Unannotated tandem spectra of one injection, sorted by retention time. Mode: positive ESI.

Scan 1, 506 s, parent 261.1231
123.1184 56
137.1194 41
138.9997 55
156.1374 42
173.1038 61
212.8578 56
227.0995 45
258.2713 31
259.0833 49
259.1108 100
259.2782 51

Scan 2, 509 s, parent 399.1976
102.0884 39
156.1374 51
161.0147 44
179.1339 54
232.0968 70
273.9470 39
283.2721 100
339.2831 39
363.6929 52
396.1492 49
397.3437 47

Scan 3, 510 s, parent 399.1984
157.0489 98
157.1213 76
157.1462 96
200.0022 91
234.2546 80
247.2457 67
263.0963 70
271.0752 70
283.2686 76
307.8640 61
316.1809 87
326.2545 76
329.1513 78
381.2111 67
391.1929 68
396.3550 83
396.4303 100
396.7078 70
397.1910 74
397.2227 63
397.2907 83
397.4693 83

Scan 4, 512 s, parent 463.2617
91.8929 87
242.2734 78
250.1394 93
259.9449 65
270.8587 72
305.1480 78
322.2007 65
381.1563 70
392.9068 69
397.8380 93
405.2443 81
406.8365 80
421.8260 69
446.1841 72
452.2799 100
461.0886 74
463.2618 85

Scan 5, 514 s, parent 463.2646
128.9657 78
240.2756 84
261.1273 69
328.9381 62
391.8735 55
393.2030 100
428.2521 60
452.2893 71
459.3211 86
461.2641 74
461.3158 55

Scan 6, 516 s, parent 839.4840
166.8505 19
226.9542 30
259.2017 18
291.2252 16
297.2010 16
301.1670 16
303.1925 57
326.1400 17
417.2856 17
440.2812 19
451.2304 23
566.8795 20
575.3983 26
631.3942 22
649.3894 16
661.4232 30
664.4233 19
679.4049 80
680.4114 20
684.3921 18
702.8467 19
708.4318 20
736.3065 17
793.4725 100
794.4758 40
795.4728 27
796.4645 18
821.5024 21

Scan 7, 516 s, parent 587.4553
165.0915 73
218.0849 62
225.1873 67
226.9559 62
247.2037 85
266.0786 60
292.8968 77
295.2074 100
304.1622 73
304.2287 70
329.1663 70
332.1740 65
359.2621 63
363.7313 90
373.9448 67
376.2422 83
391.1700 60
421.1122 68
446.7195 72
457.2542 80
458.3033 70
463.2850 58
503.2954 72
518.4149 60
526.2343 58
556.4574 73
573.3905 48
585.4669 50

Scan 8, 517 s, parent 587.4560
181.0919 65
223.0863 77
226.9494 83
240.0415 58
264.9366 72
275.1277 70
275.2003 68
277.1551 82
335.2751 85
362.9266 58
373.1519 63
440.7653 80
450.8130 100
475.3239 72
475.8045 67
487.8407 63
519.8292 58
540.3811 75
543.8243 58
551.8463 98
566.4123 60
573.3854 100
584.3391 70
584.3872 77
584.4930 75
585.3052 47
585.3757 73
585.8990 73

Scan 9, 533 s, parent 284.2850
102.0904 73
109.0986 89
130.1303 95
142.9581 87
186.1840 73
188.8660 67
193.0078 69
207.1757 100
215.0676 69
217.1127 65
217.9288 84
243.8929 82
282.1978 96
282.2915 75

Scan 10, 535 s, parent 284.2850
95.0856 51
102.0904 50
134.0856 67
135.1108 53
200.1178 41
205.0213 40
207.1958 40
208.1624 41
209.1054 55
239.1665 44
245.8488 49
247.2458 48
259.0732 57
262.9028 53
265.8932 55
269.3086 41
282.2766 100

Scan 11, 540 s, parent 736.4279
74.0841 18
191.9554 22
217.1211 22
226.9497 45
265.9596 33
281.9432 19
285.2413 20
288.9273 26
317.0871 19
328.9414 18
405.8493 18
409.1198 21
430.9332 22
440.0292 20
445.2747 31
462.2375 29
468.8867 20
480.2473 100
481.2509 63
482.2476 83
483.2442 62
494.5711 20
594.7715 19
609.1281 19
619.8245 19
669.0177 31
669.4966 19
670.3002 21

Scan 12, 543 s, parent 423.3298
90.9758 36
158.9707 40
162.0521 40
166.0621 42
197.0859 35
206.9669 36
220.9364 83
227.1508 35
241.0017 33
269.8678 33
285.0843 35
286.1573 55
288.9194 100
289.9170 41
294.1379 48
340.1107 35
342.2246 39
353.3074 42
386.2296 37
391.1070 32
391.3589 33
420.2695 42
420.7609 37
421.1295 29
421.2387 47

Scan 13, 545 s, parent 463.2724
133.0943 60
210.1199 59
217.1189 50
234.0357 54
259.9503 57
262.9225 64
272.0859 86
326.8988 57
327.9366 85
329.2096 56
330.9166 52
333.2159 60
375.1967 53
382.3045 65
389.2215 55
393.2072 91
396.0863 50
397.6922 59
420.8916 60
428.2359 51
445.3614 69
452.2828 77
460.2825 65
460.4063 58
460.8249 62
461.1395 60
461.2850 100
461.3263 97

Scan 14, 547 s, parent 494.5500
118.0783 75
119.0622 83
226.9536 100
231.0789 57
242.2512 75
242.2853 52
254.0424 64
270.3138 56
273.8216 47
288.9183 79
356.9074 51
361.9600 53
362.9301 56
375.2885 52
405.2807 77
409.1485 56
424.1843 55
437.2162 39
453.7927 68
464.2743 49
478.4388 61
488.3567 55
491.2964 40
492.2949 72
492.5529 44

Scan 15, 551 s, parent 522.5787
184.8877 84
185.8877 87
223.1689 71
227.9727 78
250.8826 69
270.3247 87
272.3115 67
320.8549 67
373.2697 71
385.2391 85
388.8515 82
393.3090 78
407.1051 67
411.9425 64
427.2512 65
428.8242 80
454.1650 78
455.3067 75
456.8517 73
479.3090 82
487.2636 100
503.3247 67
507.4233 69
518.3268 76
518.3676 71
520.5087 89
520.5849 67
520.9061 53

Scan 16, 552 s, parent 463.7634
140.0668 61
169.1277 63
194.9756 84
224.0260 84
242.2813 84
242.8490 88
262.9247 65
265.1563 79
283.2714 91
300.1788 63
313.2567 100
386.2438 77
393.2075 72
461.1736 61
461.2913 44
462.2129 68

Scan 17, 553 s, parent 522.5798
149.1318 67
158.9600 73
184.8821 75
196.0944 58
211.2054 82
252.8726 63
254.2989 65
270.3163 68
271.3188 55
285.8600 65
331.1686 67
348.2884 78
377.2065 58
388.8455 65
441.2693 55
447.3152 67
457.2879 62
474.7835 78
519.8226 63
520.3558 62
520.5801 100

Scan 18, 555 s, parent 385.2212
103.9507 70
107.0108 96
129.1465 100
132.9836 74
177.1093 83
323.2553 85
325.8441 80
326.2287 76
367.3336 65
371.2255 56
382.2292 81
383.2035 76
383.2728 65
383.3196 83
383.4399 67

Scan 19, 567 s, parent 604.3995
155.0618 67
158.9573 58
162.0437 62
182.0782 80
195.0004 72
224.1330 77
226.9471 52
238.1386 73
282.9998 100
315.1579 63
372.2859 72
388.8450 77
401.9334 53
468.8600 60
477.1104 60
563.9212 67
589.7958 70
601.2195 72
601.3562 63
601.5856 70

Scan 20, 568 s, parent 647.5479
213.0694 63
226.9516 86
228.9534 81
265.9509 61
298.9696 100
306.8990 70
342.0761 66
360.8810 69
392.1888 73
430.9206 59
442.8647 97
444.8561 63
459.2863 67
485.2623 94
492.8727 70
508.7872 66
514.7848 64
514.8887 70
517.4254 66
582.7893 64
585.2363 61
589.3762 75
608.7889 61
612.3792 61
616.4741 72
644.2972 94
644.4489 67
645.0518 75

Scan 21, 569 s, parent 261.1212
183.0573 81
247.8621 75
257.3104 100
259.0820 92
259.1110 77

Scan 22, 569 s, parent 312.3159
143.0339 59
171.1033 81
245.0001 51
293.1716 58
310.1188 51
310.2169 59
310.3111 100

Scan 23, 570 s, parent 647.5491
158.9649 91
172.1181 81
249.1462 68
257.9757 70
291.8891 68
306.8930 81
329.0108 100
371.2245 72
378.9144 77
379.9341 88
382.2926 79
386.2450 81
409.7850 91
430.9054 77
442.9955 82
447.9146 74
461.1067 82
461.3375 91
499.8894 70
513.9512 77
521.3098 96
541.9185 77
568.5224 72
578.8386 70
616.5649 98
628.6229 81
644.5720 75
645.4537 81

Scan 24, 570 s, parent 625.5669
156.0331 9
216.0204 7
219.9020 7
221.8810 8
226.9438 8
271.8724 11
307.3104 21
308.2955 100
309.3000 23
310.3046 7
325.3207 10
326.3268 9
352.8962 8
354.8877 8
393.2194 8
497.8933 8
515.0980 11
544.7532 8
558.5953 8
589.5718 24
590.5682 12
590.6252 10
597.6015 8
607.4312 7
607.5768 14
608.5770 15
621.9289 9
622.4183 12

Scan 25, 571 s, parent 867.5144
121.0598 28
198.1766 29
226.9512 100
241.0721 25
250.9396 25
325.0688 40
430.9095 61
451.2293 36
492.8951 24
508.4240 24
516.2449 24
534.1520 24
596.8560 24
602.0458 28
603.4465 24
633.4012 28
678.4048 25
679.3642 27
693.4310 28
708.4409 26
736.4682 24
742.7236 25
809.4905 24
821.5040 93
822.5071 61
823.4994 32
844.3331 26
864.4813 26

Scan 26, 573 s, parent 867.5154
90.9774 15
158.9677 12
207.0522 13
225.0790 13
226.9532 23
243.9484 13
264.1494 15
279.2393 14
303.1892 29
373.2626 14
451.2338 21
455.3155 14
498.9081 18
501.9685 14
527.8730 13
603.4214 24
659.4254 18
661.4376 20
671.4620 20
683.4581 13
689.4500 16
691.4271 14
707.4307 45
708.4366 36
735.4690 16
821.5046 100
822.5035 44
849.5207 35

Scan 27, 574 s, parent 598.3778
221.1400 13
226.1134 14
226.9572 26
227.9548 20
276.9128 12
277.2706 13
289.1005 14
358.7670 16
362.9146 14
366.1142 13
376.3029 14
427.3544 12
430.9333 12
441.2703 12
446.3901 16
460.9048 13
463.9093 13
483.8913 13
485.3392 19
492.8996 15
527.2925 14
556.7985 13
587.4133 36
594.9028 18
595.2524 15
595.3820 100
595.9269 35
596.3896 50

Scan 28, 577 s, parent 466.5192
111.1200 23
137.0585 22
147.0609 22
183.1381 25
214.2448 30
215.2539 24
226.9475 26
242.2845 25
243.2866 21
265.9619 25
274.1077 24
283.1727 22
289.1370 25
301.2488 29
333.8289 24
333.9562 21
386.4551 23
399.2522 24
401.9332 24
410.8001 22
419.7190 28
425.1884 22
427.2841 27
463.2361 24
463.2950 43
463.7789 100
464.3013 24
464.8054 37

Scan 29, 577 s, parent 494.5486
158.9626 54
176.1491 54
189.0324 67
215.7887 58
220.1287 61
226.9545 43
242.2818 75
275.0609 52
288.9229 68
301.1071 68
317.1508 64
327.1460 84
354.1521 52
359.9930 57
362.9142 55
378.8203 72
381.8091 77
409.1447 67
438.2272 70
452.4784 55
491.3229 54
492.2550 57
492.5499 100

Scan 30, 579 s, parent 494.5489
100.9531 49
140.0433 44
158.9577 50
184.9068 48
188.0623 47
208.1333 58
226.9516 72
242.2881 35
256.2650 40
257.0999 41
263.0992 36
270.3086 38
288.9186 100
289.1304 40
300.9692 37
310.3083 35
355.8962 41
387.0072 37
398.2668 39
426.0511 46
449.1656 37
453.4827 38
463.2748 37
471.7875 41
489.8024 37
492.2016 36
492.2964 49
492.5453 58

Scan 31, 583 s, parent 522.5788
153.1623 25
184.8935 21
203.8914 27
252.8723 21
270.3057 27
306.8997 32
370.7220 28
385.9201 24
388.8419 27
417.7487 27
419.2389 22
445.0881 24
447.1143 22
470.8161 21
474.1690 31
485.7941 35
503.3141 33
520.5742 100

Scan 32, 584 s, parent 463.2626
158.9679 98
184.8854 58
223.0773 88
226.9488 100
242.2854 82
256.9822 65
325.0406 65
329.1695 63
329.2417 75
393.2016 72
405.3410 62
419.9361 58
439.2121 63
461.1833 65
461.2697 77

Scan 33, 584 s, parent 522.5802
198.1096 55
223.1635 60
226.9436 63
247.1300 72
252.8780 55
269.0800 65
270.3071 95
271.3244 66
320.8746 66
386.2486 71
388.8543 77
389.8386 80
403.9037 57
441.7477 74
455.1803 48
485.3029 69
487.3044 58
489.3144 69
519.3775 51
519.8336 74
520.5865 100

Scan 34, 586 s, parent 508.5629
144.0760 53
155.1785 48
177.1119 45
180.8692 41
200.1088 52
203.1470 48
232.1265 63
266.2853 37
301.1658 43
306.8851 46
373.7201 100
385.3641 46
423.1306 41
437.2407 41
441.2908 47
463.8660 42
469.2198 55
479.4179 55
491.1420 39
497.3234 52
499.3362 45
505.5151 38
506.1910 54
506.3279 39

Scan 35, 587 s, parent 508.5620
152.0382 68
155.1760 65
188.1085 97
210.1133 69
218.8959 84
226.9525 69
242.2847 59
269.2066 62
270.3213 82
275.1433 88
276.1512 62
303.1585 59
303.8937 68
306.8996 75
373.2180 65
392.8549 78
396.8931 66
417.7475 71
437.2346 100
441.2724 76
447.7951 69
462.4994 63
465.7585 65
466.1664 63
473.2277 74
499.3765 72
500.3606 69
506.3655 66

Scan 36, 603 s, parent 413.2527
119.0838 58
226.9521 39
231.0876 39
289.1336 38
301.1401 46
302.1407 39
329.2422 36
348.1734 35
359.0759 39
382.4199 33
410.2194 45
410.4170 39
410.4735 100
411.2924 39
411.3334 29
411.4795 93

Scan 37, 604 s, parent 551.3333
114.0555 42
128.9543 38
133.0915 62
167.1045 44
188.0568 37
249.0795 42
256.9657 39
295.2268 43
306.8886 44
348.9054 40
355.2092 34
362.9231 25
413.2665 56
414.2586 40
471.2211 43
473.3050 32
481.2660 100
495.2927 76
495.3326 45
507.3740 44
515.2772 37
523.0001 45
524.8224 38
536.3712 35
548.3601 59
548.5878 28
549.2110 41
549.3525 30

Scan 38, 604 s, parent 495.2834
147.1164 10
156.0998 11
187.9913 14
226.9515 100
283.1783 11
288.9312 10
292.9672 10
294.9380 10
336.8156 12
345.9264 12
353.7665 13
357.1437 11
360.3150 15
362.9210 25
381.9297 11
382.8443 13
416.2764 11
426.9345 10
429.2984 10
431.7887 10
437.2404 13
451.9452 11
455.3026 19
462.2643 11
463.2703 14
463.7777 12
478.4815 10
492.2937 12

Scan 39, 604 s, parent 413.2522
132.9928 36
167.1380 38
184.8823 39
238.9167 31
245.0687 40
283.0236 37
284.9287 39
301.1429 63
319.1460 33
332.9350 32
349.1843 73
357.1512 32
410.4719 86
410.7155 45
411.0907 32
411.3105 57
411.4697 100

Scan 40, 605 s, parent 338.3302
97.1009 23
100.0762 21
107.0890 22
109.1004 48
111.1200 28
114.0895 20
121.1035 25
125.1004 25
136.1188 22
139.1520 22
142.1223 29
149.1308 20
167.1791 21
189.1611 25
195.1704 21
198.1848 40
205.1890 26
211.2112 28
212.2000 30
230.1537 25
233.2196 25
240.2310 21
268.1171 25
303.3044 47
304.3173 22
306.2753 20
321.3146 100
327.2540 27

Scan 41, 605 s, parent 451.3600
129.9858 18
155.9680 20
181.1182 14
226.9671 16
246.2729 13
256.2692 16
287.0391 18
315.1866 15
371.1544 18
393.1867 17
413.2632 100
414.2788 15
419.2584 17
444.8226 13
449.2008 26

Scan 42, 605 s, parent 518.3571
133.0915 33
177.0458 38
184.8904 27
226.9524 28
241.9906 27
243.9452 55
248.0251 37
249.0669 30
269.1251 40
276.9921 33
285.2009 26
330.8537 26
336.9126 28
360.8886 32
361.1950 53
382.8365 30
451.3747 100
451.4249 39
452.3762 62
453.3510 27
473.3207 35
474.3038 35
474.4628 26
475.3314 24
483.8078 34
515.2275 25
516.5134 52
516.5597 33

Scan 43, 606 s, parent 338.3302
109.1023 14
111.1159 17
113.1307 25
122.0934 15
123.1222 14
135.1168 17
136.0051 14
149.1319 21
151.0950 16
177.1630 27
207.2133 17
209.1942 14
212.2002 26
227.2071 14
233.2318 14
234.2269 16
240.2353 24
240.2723 14
251.2403 22
254.2450 27
268.2639 21
303.3029 72
320.9586 13
321.3144 100
322.3127 35
323.3182 15
336.1833 14
336.2372 13

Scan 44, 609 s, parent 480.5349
141.1335 98
151.1120 86
226.2299 66
226.9500 52
227.1259 75
242.2847 73
256.3119 86
284.3241 70
315.1829 66
329.1180 89
329.1577 68
343.2476 93
362.8989 75
397.1668 79
428.0413 62
457.3218 100
472.5135 70
478.2853 75
478.7749 64

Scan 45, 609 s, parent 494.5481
133.0868 54
135.1128 42
158.9650 35
183.0788 37
184.8930 45
188.0949 44
218.9784 46
221.1278 36
226.9526 100
242.2414 48
254.8705 42
256.2578 40
267.2833 40
270.3163 34
294.9224 37
354.0771 45
362.9282 68
429.1621 49
429.3023 48
437.2260 39
457.6880 39
463.2740 46
471.8086 37
492.2938 33
492.5494 49
492.7708 46

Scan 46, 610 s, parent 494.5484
158.9611 14
226.9489 100
242.7993 14
270.3115 15
271.2220 14
338.1960 14
362.9257 15
395.7164 16
411.1752 15
427.2840 20
428.8571 20
430.9080 14
437.2360 14
463.2704 16
491.2976 15
491.8655 14
492.2915 17
492.3234 19
492.5479 59
492.7960 22

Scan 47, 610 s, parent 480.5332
149.1269 58
158.9675 89
221.1367 61
238.9096 45
242.2873 65
243.2896 73
254.2880 97
256.2928 58
270.3137 53
306.8954 62
358.7289 58
359.2191 92
371.1625 67
434.4686 64
440.1625 100
441.3062 44
445.7842 65
452.5037 53
465.5092 74
478.2525 55
478.3289 76

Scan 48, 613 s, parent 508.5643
172.0599 34
182.0917 55
210.1074 38
226.9480 36
252.8819 46
254.2860 35
256.2990 36
302.1715 33
306.9371 36
307.0103 43
321.8608 47
367.7491 50
376.8661 41
381.1847 35
398.4846 34
409.1796 36
421.2255 49
423.1712 36
437.2436 63
437.9102 35
438.2393 35
454.2070 54
460.2333 39
468.2225 37
468.3560 39
475.7941 43
495.3896 43
505.3437 100

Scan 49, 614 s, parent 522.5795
184.8894 50
184.9225 50
185.8901 39
220.9322 42
221.9185 42
226.9456 47
245.0651 48
252.8744 76
257.0960 41
270.3172 93
284.2935 48
288.9165 57
297.2371 40
320.8615 67
388.8526 38
391.8176 45
456.2535 47
465.5300 43
479.6917 39
481.2789 45
485.7877 52
494.5258 50
503.3177 35
506.5216 39
519.2552 45
519.3187 83
519.7633 38
520.5833 100

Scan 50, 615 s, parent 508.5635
99.0758 56
111.0380 67
133.0889 73
139.0602 86
215.0842 59
226.9546 80
243.1178 69
251.1660 59
256.3026 70
292.2381 72
306.8914 44
374.8747 63
414.7754 41
416.1213 66
421.1547 55
427.2998 86
431.9166 67
437.2437 55
438.2264 63
479.3256 100
490.5326 78
493.5481 59
499.7045 56
505.1892 66
506.2977 72

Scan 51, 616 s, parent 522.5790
166.1747 20
215.0529 21
233.0741 22
252.8796 23
253.8808 25
270.3132 35
271.3275 23
298.3201 19
298.3476 20
317.9033 20
320.8676 30
336.8401 22
370.8867 25
379.2938 22
388.8521 17
388.8973 19
438.1458 24
455.2737 21
459.1721 24
478.8612 25
490.3185 29
492.7455 26
519.3342 20
519.3938 22
520.3337 26
520.5770 100

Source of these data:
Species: Cyanobacteria
MS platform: maXis
Preparation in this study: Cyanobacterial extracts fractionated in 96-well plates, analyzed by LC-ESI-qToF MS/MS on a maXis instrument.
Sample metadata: method: LC-ESI-qToF MS/MS, maXis
Study: Cyanobacteria
Repository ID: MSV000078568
